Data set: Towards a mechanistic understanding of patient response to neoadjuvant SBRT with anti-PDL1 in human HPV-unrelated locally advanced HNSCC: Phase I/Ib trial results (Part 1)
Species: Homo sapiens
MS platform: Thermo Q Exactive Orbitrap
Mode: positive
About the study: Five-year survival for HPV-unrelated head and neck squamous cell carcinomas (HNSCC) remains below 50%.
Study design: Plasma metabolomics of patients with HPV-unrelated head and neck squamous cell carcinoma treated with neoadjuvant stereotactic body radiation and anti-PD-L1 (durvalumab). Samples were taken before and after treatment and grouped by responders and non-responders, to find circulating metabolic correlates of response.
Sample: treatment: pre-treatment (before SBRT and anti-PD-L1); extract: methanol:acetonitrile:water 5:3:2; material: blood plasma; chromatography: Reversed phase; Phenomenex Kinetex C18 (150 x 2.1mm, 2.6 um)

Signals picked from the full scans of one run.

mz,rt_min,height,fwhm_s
132.102,0.66,1.1e8,2
86.097,0.66,3.9e7,2
166.086,0.66,1.1e7,2
80.949,0.66,3.9e6,4
239.064,0.66,3.4e6,3
176.066,0.66,2.1e6,2
96.922,0.66,1.8e6,4
153.066,0.66,1.5e6,2
434.217,0.66,1.5e6,2
205.097,0.66,1.1e6,2
84.045,0.66,8.8e5,7
217.104,0.66,8.7e5,2
173.078,0.66,8.6e5,2
261.046,0.66,8.6e5,3
232.154,0.66,7.4e5,2
189.087,0.66,6.4e5,5
98.919,0.66,5.1e5,4
420.201,0.66,5.1e5,2
261.131,0.66,5.0e5,2
209.092,0.66,4.8e5,2
186.019,0.66,4.8e5,2
241.104,0.66,4.7e5,3
210.050,0.66,4.6e5,1
257.074,0.66,4.5e5,3
172.977,0.66,4.5e5,2
192.039,0.66,3.6e5,2
277.020,0.66,3.5e5,2
255.038,0.66,3.4e5,3
198.862,0.66,3.3e5,3
69.071,0.66,3.0e5,1
217.082,0.67,4.8e6,4
76.040,0.67,1.2e6,81
241.031,0.67,1.1e6,3
188.071,0.67,1.0e6,2
167.013,0.67,1.0e6,2
131.053,0.67,7.6e5,4
178.009,0.67,5.9e5,3
138.906,0.67,3.8e5,3
126.022,0.67,7.9e5,4
124.039,0.67,4.0e5,69
